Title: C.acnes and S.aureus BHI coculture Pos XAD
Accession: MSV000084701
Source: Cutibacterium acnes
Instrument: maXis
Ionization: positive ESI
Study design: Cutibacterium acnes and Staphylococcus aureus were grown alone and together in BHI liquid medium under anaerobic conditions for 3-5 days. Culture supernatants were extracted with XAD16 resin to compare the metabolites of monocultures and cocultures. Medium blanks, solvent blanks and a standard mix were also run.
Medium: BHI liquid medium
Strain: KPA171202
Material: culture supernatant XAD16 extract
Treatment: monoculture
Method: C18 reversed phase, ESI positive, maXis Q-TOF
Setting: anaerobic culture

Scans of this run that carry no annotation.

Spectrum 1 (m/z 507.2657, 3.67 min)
110.0730 [47%] 129.1036 [23%] 147.1140 [19%] 217.1334 [11%]
226.1552 [18%] 244.1655 [100%] 245.1288 [8%] 245.1691 [12%]
248.1510 [9%] 266.1610 [23%] 274.1530 [8%] 298.1539 [6%]
312.1521 [8%] 371.6883 [10%] 377.1917 [13%] 395.2027 [13%]
488.2866 [9%] 507.2650 [63%]

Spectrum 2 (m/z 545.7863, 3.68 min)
127.0881 [25%] 129.1033 [7%] 143.1195 [4%] 155.0825 [38%]
171.0769 [9%] 185.0913 [5%] 203.1027 [100%] 204.1066 [11%]
242.1138 [19%] 260.1244 [64%] 261.1266 [7%] 268.1287 [4%]
311.1805 [8%] 366.6933 [10%] 367.1934 [4%] 373.1711 [36%]
374.1736 [8%] 545.7863 [10%]

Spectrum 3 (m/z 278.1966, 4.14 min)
120.0822 [18%] 129.1035 [74%] 130.1066 [5%] 181.1352 [5%]
183.1495 [12%] 210.1602 [17%] 228.1707 [31%] 229.1547 [100%]
230.1576 [13%] 231.1141 [10%] 238.1548 [6%] 254.1506 [11%]
256.1648 [27%]

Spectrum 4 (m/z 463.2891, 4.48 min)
115.0884 [8%] 118.0876 [15%] 129.1036 [27%] 183.1497 [8%]
197.1288 [11%] 198.1249 [18%] 215.1390 [9%] 226.1189 [100%]
227.1250 [12%] 228.1708 [10%] 229.1548 [7%] 231.1705 [22%]
243.1369 [12%] 263.1393 [8%] 339.2022 [54%] 340.2045 [10%]
440.2501 [10%] 453.2822 [22%]

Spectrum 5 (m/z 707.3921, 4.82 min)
116.0720 [19%] 169.0985 [11%] 183.1490 [12%] 186.1242 [100%]
211.1440 [23%] 214.1191 [40%] 229.1543 [29%] 284.1248 [13%]
326.2063 [16%] 397.2076 [8%] 438.2360 [13%] 486.7618 [11%]
543.3047 [30%] 543.8072 [19%] 600.8357 [47%] 601.3373 [33%]
601.8385 [11%] 707.3922 [9%]

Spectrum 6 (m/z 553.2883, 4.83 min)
116.0724 [5%] 136.0768 [14%] 155.0823 [11%] 183.1494 [13%]
213.0876 [14%] 217.1336 [13%] 230.1138 [100%] 231.1163 [12%]
235.1441 [18%] 240.1714 [4%] 245.1287 [12%] 252.1340 [11%]
263.1395 [9%] 337.2231 [32%] 338.2263 [8%] 365.2172 [24%]
366.2204 [5%] 399.2029 [8%]

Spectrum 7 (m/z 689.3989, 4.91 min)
197.1286 [7%] 199.1080 [8%] 209.0927 [8%] 212.1034 [8%]
217.0827 [7%] 227.1032 [7%] 229.1549 [100%] 230.1146 [8%]
230.1580 [13%] 280.1647 [14%] 326.1704 [8%] 393.2493 [9%]
421.2434 [6%] 439.2548 [7%] 440.2508 [11%] 686.3716 [36%]
687.3737 [14%] 689.4004 [18%]

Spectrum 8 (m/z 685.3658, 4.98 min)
183.1501 [9%] 211.1444 [6%] 212.1026 [5%] 217.1324 [7%]
229.1547 [76%] 230.1150 [6%] 230.1574 [8%] 244.1295 [7%]
245.1204 [5%] 250.1191 [5%] 265.1303 [8%] 293.1246 [7%]
369.1894 [6%] 412.1987 [5%] 429.2212 [5%] 534.2164 [5%]
572.2831 [14%] 685.3653 [100%]

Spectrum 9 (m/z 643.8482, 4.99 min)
166.0540 [24%] 199.1082 [23%] 211.1458 [15%] 227.1034 [52%]
229.1200 [13%] 229.1552 [28%] 244.1295 [59%] 245.1201 [16%]
279.1378 [17%] 319.2109 [15%] 326.2030 [12%] 342.1812 [27%]
344.1814 [100%] 345.1841 [19%] 455.2640 [31%] 505.2316 [24%]
583.3238 [74%] 584.3275 [26%]

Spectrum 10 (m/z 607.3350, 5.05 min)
136.0770 [8%] 155.0824 [6%] 183.1500 [9%] 185.1649 [11%]
213.0874 [12%] 213.1599 [13%] 217.1340 [6%] 230.1138 [100%]
231.1167 [11%] 245.1288 [7%] 252.1340 [6%] 337.2226 [21%]
338.2257 [5%] 365.2172 [17%] 376.2213 [4%] 399.2023 [5%]
581.3446 [4%] 594.3252 [7%]

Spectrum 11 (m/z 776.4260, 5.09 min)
230.1136 [11%] 245.1132 [100%] 246.1160 [13%] 296.1966 [7%]
331.1611 [11%] 395.2632 [7%] 455.2643 [6%] 496.3110 [5%]
527.2824 [4%] 583.3237 [28%] 584.3260 [9%] 608.3397 [4%]
626.3499 [11%] 627.3511 [4%] 707.4080 [15%] 708.4066 [7%]
725.4197 [31%] 726.4218 [12%]

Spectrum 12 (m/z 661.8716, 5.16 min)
116.0721 [4%] 211.1442 [4%] 229.1543 [27%] 230.1132 [10%]
244.1308 [9%] 245.1134 [100%] 246.1159 [10%] 298.1763 [7%]
320.1599 [9%] 342.1806 [7%] 355.1589 [4%] 383.2286 [19%]
397.2444 [13%] 455.2645 [7%] 496.3109 [15%] 497.3166 [5%]
583.3234 [15%] 584.3223 [6%]

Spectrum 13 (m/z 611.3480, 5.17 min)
169.1344 [7%] 197.1290 [15%] 229.1538 [5%] 245.1131 [100%]
246.1161 [12%] 296.1966 [19%] 342.1813 [10%] 355.1605 [5%]
395.2651 [9%] 427.2692 [4%] 455.2639 [11%] 472.2901 [5%]
492.3172 [6%] 583.3221 [19%] 584.3245 [7%]

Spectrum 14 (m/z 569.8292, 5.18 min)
171.1494 [39%] 185.1649 [21%] 199.1079 [48%] 199.1429 [23%]
213.1591 [30%] 217.1352 [22%] 227.1031 [64%] 229.1547 [35%]
230.1144 [22%] 243.1330 [20%] 245.1148 [100%] 342.1797 [46%]
358.1987 [73%] 427.2705 [18%] 455.2633 [62%] 456.2655 [17%]
472.2898 [35%] 555.3297 [19%]

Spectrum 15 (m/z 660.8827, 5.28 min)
169.1339 [8%] 197.1286 [19%] 199.1081 [18%] 227.1028 [42%]
228.1063 [6%] 229.1182 [11%] 247.1292 [8%] 295.1886 [6%]
296.1964 [29%] 326.1703 [6%] 342.1805 [11%] 344.1809 [100%]
345.1844 [18%] 395.2643 [16%] 455.2635 [13%] 492.3166 [7%]
583.3236 [29%] 584.3259 [10%]

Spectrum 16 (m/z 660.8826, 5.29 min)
169.1346 [10%] 197.1290 [21%] 199.1080 [20%] 227.1026 [45%]
229.1177 [14%] 247.1292 [7%] 296.1964 [30%] 297.1991 [6%]
326.1700 [7%] 342.1812 [12%] 344.1806 [100%] 345.1839 [17%]
395.2640 [17%] 455.2644 [13%] 492.3169 [7%] 555.3287 [6%]
583.3232 [31%] 584.3275 [11%]

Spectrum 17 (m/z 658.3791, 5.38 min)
197.1293 [6%] 211.1440 [6%] 217.1340 [5%] 227.1035 [5%]
229.1548 [8%] 245.1137 [100%] 246.1175 [11%] 332.1442 [19%]
342.1809 [17%] 344.1814 [6%] 427.2692 [7%] 455.2646 [17%]
472.2914 [8%] 486.2702 [5%] 583.3234 [33%] 584.3274 [10%]
638.3513 [7%] 655.3856 [9%]

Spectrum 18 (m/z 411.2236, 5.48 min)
127.0877 [12%] 155.0829 [24%] 167.0826 [26%] 169.1337 [100%]
170.1362 [11%] 195.0761 [32%] 197.1289 [53%] 213.0871 [32%]
215.1391 [90%] 216.1418 [10%] 241.0821 [21%] 254.1499 [8%]
272.1600 [29%] 310.2119 [14%] 338.1342 [29%] 367.2325 [49%]
368.2351 [10%] 409.2071 [16%]

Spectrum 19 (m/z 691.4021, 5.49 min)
155.0824 [18%] 199.1083 [21%] 215.1391 [100%] 227.1027 [34%]
244.1299 [15%] 272.1599 [58%] 280.1642 [18%] 342.1804 [21%]
344.1808 [71%] 345.1840 [14%] 385.2412 [23%] 393.2487 [32%]
421.2447 [36%] 455.2633 [22%] 478.2649 [56%] 479.2671 [17%]
583.3210 [66%] 584.3243 [25%]

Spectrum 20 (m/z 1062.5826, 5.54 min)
215.1387 [24%] 245.1140 [13%] 308.1968 [15%] 316.1849 [12%]
331.1608 [12%] 391.2339 [13%] 409.2435 [22%] 519.2921 [20%]
537.3024 [38%] 620.3436 [18%] 638.3488 [97%] 639.3559 [33%]
834.4691 [11%] 848.4503 [40%] 849.4525 [16%] 852.4829 [100%]
853.4852 [46%] 854.4877 [11%]

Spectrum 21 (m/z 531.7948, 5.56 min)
169.1340 [9%] 183.1136 [17%] 183.1491 [7%] 195.1151 [4%]
197.1290 [5%] 211.1462 [6%] 215.1392 [100%] 216.1427 [10%]
229.1547 [38%] 230.1576 [5%] 272.1605 [8%] 275.1740 [11%]
308.1944 [9%] 391.2336 [8%] 409.2430 [10%] 426.2666 [4%]
462.2651 [8%] 519.2935 [6%]

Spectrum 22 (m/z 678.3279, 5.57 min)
167.0821 [7%] 185.0930 [4%] 199.0715 [18%] 212.1033 [14%]
229.1545 [100%] 230.1582 [15%] 242.1127 [7%] 244.1278 [6%]
270.1074 [10%] 309.1449 [5%] 440.2484 [20%] 441.2507 [6%]
516.2089 [6%] 534.2191 [24%] 535.2216 [7%] 583.2516 [5%]
647.3036 [17%] 648.3069 [5%]

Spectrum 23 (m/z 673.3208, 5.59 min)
147.0777 [17%] 226.1178 [4%] 227.1037 [7%] 244.1291 [100%]
245.1312 [12%] 267.1340 [30%]

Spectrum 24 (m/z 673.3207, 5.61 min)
147.0770 [17%] 227.1021 [5%] 244.1290 [100%] 245.1318 [10%]
267.1343 [25%] 268.1377 [5%]

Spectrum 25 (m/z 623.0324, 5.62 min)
229.1548 [6%] 244.1273 [4%] 289.9427 [5%] 291.9362 [4%]
331.9525 [10%] 351.9600 [7%] 353.9543 [6%] 393.9710 [19%]
413.9761 [11%] 415.9721 [14%] 455.9865 [18%] 457.9829 [5%]
475.9943 [18%] 477.9881 [34%] 540.0060 [94%] 541.0074 [12%]
558.0171 [28%] 623.0324 [100%]

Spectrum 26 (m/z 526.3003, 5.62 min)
158.0867 [11%] 171.0922 [27%] 181.0969 [15%] 187.1082 [11%]
211.1429 [12%] 215.1381 [71%] 227.1553 [46%] 229.1544 [100%]
230.1593 [12%] 245.1147 [17%] 267.1403 [12%] 268.1425 [11%]
284.1758 [17%] 312.1702 [41%] 395.2276 [46%] 396.2343 [11%]
413.2149 [33%] 526.3038 [25%]

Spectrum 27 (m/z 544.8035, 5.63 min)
116.0726 [7%] 130.0876 [8%] 147.0790 [18%] 169.1347 [27%]
197.1292 [19%] 207.1116 [16%] 211.1435 [9%] 227.1050 [7%]
229.1546 [23%] 244.1295 [100%] 245.1134 [29%] 246.1093 [8%]
296.1979 [13%] 338.1339 [12%] 342.1836 [9%] 409.2099 [11%]
437.2053 [19%] 536.2739 [12%]

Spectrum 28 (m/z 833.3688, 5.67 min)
136.0765 [10%] 185.0931 [9%] 225.1226 [7%] 229.1552 [6%]
244.1281 [4%] 260.1240 [100%] 261.1259 [12%] 326.2053 [10%]
340.1494 [32%] 341.1555 [4%] 383.1933 [15%] 411.1861 [44%]
412.1903 [10%] 423.1840 [5%] 546.2555 [5%] 574.2505 [7%]

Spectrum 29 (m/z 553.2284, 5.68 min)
116.0728 [5%] 120.0821 [10%] 166.0872 [20%] 181.0952 [9%]
183.1508 [16%] 184.1530 [6%] 209.0927 [6%] 211.1468 [4%]
229.1546 [100%] 230.1584 [25%] 231.1140 [16%] 245.1281 [7%]
277.1181 [12%] 551.3381 [16%]

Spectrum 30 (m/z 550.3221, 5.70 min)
144.1036 [6%] 181.0981 [8%] 183.1488 [14%] 199.1090 [4%]
209.0942 [7%] 211.1452 [5%] 217.1328 [7%] 226.1189 [11%]
229.1551 [100%] 230.1582 [14%] 245.1154 [12%] 342.1799 [7%]

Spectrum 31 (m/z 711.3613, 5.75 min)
212.1389 [8%] 226.1183 [9%] 229.1547 [11%] 278.1488 [10%]
296.1586 [6%] 323.1704 [17%] 331.1604 [21%] 391.2336 [8%]
419.2268 [6%] 428.2131 [100%] 429.2162 [22%] 526.2692 [7%]
599.3173 [13%] 617.3286 [8%] 673.3372 [18%] 674.3420 [8%]
698.3860 [16%] 699.3934 [6%]

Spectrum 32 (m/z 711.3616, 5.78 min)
212.1390 [9%] 226.1180 [10%] 229.1541 [18%] 278.1497 [9%]
323.1703 [21%] 331.1606 [22%] 391.2327 [8%] 419.2247 [7%]
428.2127 [100%] 429.2157 [24%] 526.2673 [8%] 575.2813 [7%]
599.3164 [12%] 617.3301 [10%] 673.3376 [20%] 674.3405 [8%]
698.3854 [16%] 699.3905 [9%]

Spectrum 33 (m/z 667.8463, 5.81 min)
120.0813 [7%] 147.0782 [5%] 166.0873 [4%] 229.1550 [7%]
244.1289 [54%] 245.1327 [10%] 268.1661 [5%] 278.1491 [8%]
296.1592 [8%] 341.1807 [100%] 342.1830 [18%] 383.2302 [4%]
391.2317 [6%] 395.2287 [6%] 488.2515 [5%] 526.2687 [6%]
599.3207 [10%] 617.3325 [5%]

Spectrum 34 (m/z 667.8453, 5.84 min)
120.0830 [5%] 147.0770 [7%] 209.0919 [7%] 229.1529 [6%]
244.1299 [59%] 245.1299 [10%] 278.1499 [10%] 296.1600 [5%]
341.1809 [100%] 342.1831 [17%] 391.2339 [7%] 395.2285 [5%]
419.2305 [5%] 488.2535 [5%] 526.2674 [9%] 599.3185 [11%]
617.3279 [6%] 645.3431 [5%]

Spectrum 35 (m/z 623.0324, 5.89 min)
212.1029 [25%] 229.1546 [100%] 230.1587 [10%] 281.1497 [21%]
309.1442 [12%] 350.1692 [4%] 395.1939 [8%] 440.2509 [9%]
475.9934 [4%] 477.9882 [9%] 540.0065 [35%] 541.0063 [4%]
558.0150 [9%] 606.3134 [10%] 623.0329 [96%]

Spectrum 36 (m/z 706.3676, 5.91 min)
183.1493 [6%] 213.0890 [7%] 230.1135 [100%] 231.1164 [11%]
312.1547 [9%] 337.2242 [21%] 365.2177 [26%] 366.2211 [6%]
383.2286 [26%] 384.2321 [5%] 399.2016 [5%] 411.2218 [42%]
412.2269 [9%] 574.2856 [9%] 594.3242 [18%] 595.3249 [5%]
609.3389 [16%] 610.3439 [7%]

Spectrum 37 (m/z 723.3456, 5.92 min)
212.1034 [21%] 229.1544 [100%] 230.1575 [12%] 280.2012 [14%]
289.1037 [15%] 343.1988 [6%] 360.1397 [17%] 379.1970 [13%]
439.2903 [40%] 440.2500 [40%] 440.2883 [15%] 441.2497 [9%]
534.2193 [21%] 535.2219 [7%] 561.3361 [7%] 589.3289 [6%]
647.3024 [9%] 673.2822 [5%]

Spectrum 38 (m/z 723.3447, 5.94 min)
146.0812 [5%] 184.1092 [5%] 212.1029 [22%] 229.1544 [100%]
230.1573 [13%] 289.1037 [18%] 343.1978 [4%] 360.1391 [15%]
379.1962 [7%] 439.2897 [16%] 440.2492 [38%] 441.2514 [9%]
516.2105 [5%] 526.2169 [4%] 534.2183 [19%] 535.2249 [6%]
647.3044 [8%]

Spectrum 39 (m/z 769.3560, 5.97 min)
211.1440 [4%] 212.1037 [10%] 215.1394 [4%] 227.1049 [4%]
229.1547 [42%] 230.1138 [5%] 230.1565 [9%] 244.1298 [6%]
245.1171 [3%] 247.1132 [5%] 259.0913 [3%] 298.1770 [4%]
344.1855 [4%] 440.2512 [9%] 534.2200 [8%] 626.3049 [3%]
672.3016 [12%] 769.3527 [100%]

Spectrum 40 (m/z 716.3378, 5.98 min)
212.1059 [24%] 215.1393 [7%] 217.1210 [11%] 229.1545 [100%]
230.1129 [17%] 230.1567 [14%] 244.1282 [10%] 245.1141 [11%]
263.1362 [7%] 275.0875 [27%] 344.1818 [7%] 346.1247 [18%]
360.1875 [8%] 439.2955 [9%] 440.2505 [31%] 481.2644 [10%]
534.2184 [21%] 647.3016 [8%]

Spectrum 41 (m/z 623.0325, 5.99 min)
229.1540 [9%] 245.9390 [5%] 287.9468 [5%] 329.9590 [4%]
331.9530 [9%] 333.9525 [5%] 351.9615 [7%] 393.9691 [20%]
413.9763 [11%] 415.9726 [11%] 455.9848 [18%] 457.9813 [7%]
475.9933 [22%] 477.9894 [32%] 540.0068 [92%] 541.0078 [11%]
558.0173 [31%] 623.0310 [100%]

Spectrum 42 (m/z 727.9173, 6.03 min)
169.1341 [10%] 197.1288 [7%] 215.1404 [12%] 227.1015 [10%]
229.1539 [27%] 230.1131 [12%] 244.1294 [100%] 245.1283 [16%]
263.1385 [8%] 344.1807 [7%] 409.2107 [14%] 437.2040 [21%]
438.2222 [8%] 440.2496 [14%] 466.3013 [8%] 550.2838 [9%]
583.3226 [7%] 662.4185 [6%]

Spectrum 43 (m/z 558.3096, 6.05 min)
151.0518 [21%] 152.0532 [8%] 155.0829 [8%] 163.0518 [8%]
177.1110 [6%] 183.1482 [8%] 211.1468 [7%] 215.1406 [38%]
219.1115 [48%] 229.1562 [15%] 230.1115 [6%] 236.1386 [100%]
237.1266 [23%] 264.1309 [20%] 308.1941 [10%] 360.1887 [7%]
409.2448 [7%] 537.3002 [8%]

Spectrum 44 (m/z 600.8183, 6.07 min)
136.0773 [11%] 155.0821 [9%] 183.1493 [15%] 211.1439 [16%]
217.1327 [20%] 229.1548 [75%] 230.1571 [12%] 245.1284 [17%]
247.1177 [21%] 275.1116 [22%] 286.1763 [18%] 294.1446 [10%]
312.1561 [17%] 326.2087 [10%] 360.1907 [11%] 383.2279 [100%]
384.2330 [20%] 411.2219 [35%]

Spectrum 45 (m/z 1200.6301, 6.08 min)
229.1553 [10%] 286.1762 [4%] 383.2280 [100%] 384.2297 [22%]
399.2016 [7%] 411.2231 [18%] 574.2858 [20%] 575.2901 [7%]
627.3498 [69%] 628.3526 [25%] 629.3550 [5%] 790.4122 [13%]
791.4141 [7%] 818.4084 [6%]

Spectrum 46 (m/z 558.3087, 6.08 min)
126.0566 [7%] 133.0879 [9%] 151.0511 [27%] 163.0489 [13%]
183.1503 [8%] 215.1393 [43%] 216.1422 [13%] 219.1136 [40%]
220.1163 [15%] 229.1542 [26%] 230.1132 [11%] 236.1384 [100%]
237.1389 [23%] 264.1341 [23%] 265.1386 [7%] 308.1978 [12%]
360.1910 [10%] 538.3029 [7%]

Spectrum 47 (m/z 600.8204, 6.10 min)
136.0765 [12%] 155.0829 [18%] 183.1494 [13%] 211.1443 [22%]
217.1342 [22%] 229.1547 [77%] 230.1573 [10%] 245.1334 [26%]
247.1169 [19%] 263.1400 [10%] 275.1135 [18%] 286.1755 [23%]
312.1520 [18%] 326.2067 [11%] 360.1920 [21%] 383.2287 [100%]
384.2291 [18%] 411.2225 [29%]

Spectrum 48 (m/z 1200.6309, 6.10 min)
229.1545 [12%] 383.2275 [100%] 384.2307 [22%] 399.2029 [9%]
408.1891 [5%] 411.2215 [17%] 574.2863 [18%] 575.2919 [5%]
627.3493 [57%] 628.3526 [22%] 629.3587 [4%] 790.4151 [15%]
791.4124 [7%] 818.4095 [4%]

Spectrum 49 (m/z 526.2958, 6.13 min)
98.0977 [6%] 101.0725 [5%] 120.0825 [9%] 195.1131 [7%]
197.1651 [30%] 217.1339 [10%] 225.1592 [16%] 245.1138 [100%]
246.1186 [13%] 314.1888 [5%] 322.2129 [5%] 342.1790 [43%]
358.2117 [6%] 427.2698 [13%] 455.2644 [24%] 456.2700 [13%]
472.2884 [8%] 523.2514 [8%]

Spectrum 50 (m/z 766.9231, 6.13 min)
169.1345 [14%] 227.1032 [30%] 229.1550 [13%] 310.1395 [14%]
344.1811 [96%] 345.1845 [20%] 381.2104 [26%] 409.2078 [76%]
410.2113 [18%] 455.2622 [16%] 480.2826 [23%] 508.2762 [100%]
509.2794 [28%] 583.3229 [65%] 584.3247 [22%] 607.3421 [39%]
608.3442 [14%] 682.3897 [10%]

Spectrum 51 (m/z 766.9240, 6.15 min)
169.1342 [13%] 227.1032 [25%] 229.1545 [9%] 310.1383 [14%]
344.1808 [100%] 345.1844 [18%] 381.2121 [29%] 409.2077 [73%]
410.2121 [16%] 455.2644 [13%] 480.2805 [22%] 508.2765 [96%]
509.2780 [25%] 583.3238 [65%] 584.3271 [26%] 607.3433 [33%]
608.3483 [13%] 682.3882 [9%]

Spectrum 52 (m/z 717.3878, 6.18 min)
169.1346 [9%] 229.1549 [8%] 245.1134 [100%] 246.1169 [14%]
296.1964 [5%] 310.1385 [9%] 342.1803 [9%] 381.2130 [16%]
409.2061 [40%] 410.2110 [9%] 455.2644 [10%] 480.2795 [9%]
508.2753 [37%] 509.2791 [9%] 583.3223 [33%] 584.3268 [15%]
607.3439 [14%] 682.3943 [5%]

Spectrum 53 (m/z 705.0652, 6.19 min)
147.0757 [6%] 226.1547 [22%] 229.1541 [15%] 230.1147 [6%]
244.1299 [39%] 245.1134 [100%] 246.1154 [11%] 254.1500 [19%]
340.1494 [9%] 342.1804 [15%] 397.2436 [6%] 411.1852 [15%]
440.2477 [6%] 455.2620 [12%] 583.3219 [25%] 584.3227 [9%]
593.3674 [6%] 638.3500 [9%]

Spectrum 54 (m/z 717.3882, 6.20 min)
169.1348 [12%] 229.1566 [7%] 245.1129 [100%] 246.1167 [14%]
310.1400 [12%] 342.1804 [9%] 381.2131 [20%] 409.2071 [47%]
410.2112 [10%] 455.2621 [13%] 480.2796 [12%] 508.2761 [43%]
509.2798 [14%] 555.3283 [6%] 583.3235 [47%] 584.3258 [14%]
607.3446 [15%] 682.3900 [6%]

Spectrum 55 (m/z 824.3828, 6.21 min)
212.1040 [20%] 217.0822 [9%] 229.1546 [100%] 230.1573 [13%]
274.0925 [18%] 284.1217 [8%] 288.1176 [9%] 376.1502 [15%]
440.2502 [60%] 441.2509 [12%] 473.1671 [20%] 491.1769 [59%]
492.1795 [15%] 534.2182 [27%] 535.2210 [9%] 562.2129 [37%]
563.2193 [9%] 647.3032 [17%]

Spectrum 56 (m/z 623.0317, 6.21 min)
287.9472 [4%] 289.9459 [7%] 331.9520 [11%] 351.9594 [8%]
353.9546 [5%] 393.9681 [22%] 413.9767 [11%] 415.9727 [14%]
455.9874 [17%] 457.9795 [6%] 475.9918 [19%] 477.9888 [36%]
478.9833 [6%] 540.0063 [94%] 541.0095 [11%] 558.0153 [27%]
559.0187 [6%] 623.0328 [100%]

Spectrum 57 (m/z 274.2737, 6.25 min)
102.0947 [6%] 106.0893 [7%] 123.0488 [4%] 130.0662 [3%]
146.0599 [5%] 156.0829 [14%] 168.0838 [7%] 184.0760 [15%]
195.0750 [4%] 196.0785 [3%] 202.0857 [18%] 212.2346 [3%]
215.0780 [5%] 228.0444 [3%] 229.1136 [3%] 230.2478 [5%]
256.2625 [21%] 274.2741 [100%]

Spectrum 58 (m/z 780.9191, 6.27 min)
166.0891 [38%] 169.1321 [32%] 227.1047 [27%] 229.1550 [34%]
230.1124 [23%] 244.1264 [27%] 245.1178 [23%] 344.1808 [100%]
409.2041 [20%] 437.2018 [76%] 438.2068 [19%] 452.1815 [32%]
508.2754 [32%] 536.2710 [59%] 537.2792 [25%] 583.3257 [54%]
584.3334 [18%] 635.3431 [40%]

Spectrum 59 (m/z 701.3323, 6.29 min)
185.0914 [6%] 212.1054 [23%] 227.0667 [7%] 229.1542 [100%]
230.1134 [10%] 230.1589 [13%] 244.1303 [8%] 245.0768 [17%]
245.1131 [16%] 288.1201 [11%] 316.1128 [24%] 343.1908 [6%]
440.2469 [23%] 516.2159 [6%] 534.2192 [21%] 535.2182 [8%]
583.3295 [8%] 647.3054 [8%]

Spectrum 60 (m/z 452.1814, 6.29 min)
138.0519 [5%] 155.0796 [4%] 183.1473 [5%] 196.0413 [15%]
197.1289 [9%] 215.1388 [7%] 242.0467 [7%] 251.1392 [20%]
339.0977 [100%] 340.1005 [20%] 341.1020 [6%] 452.1809 [62%]
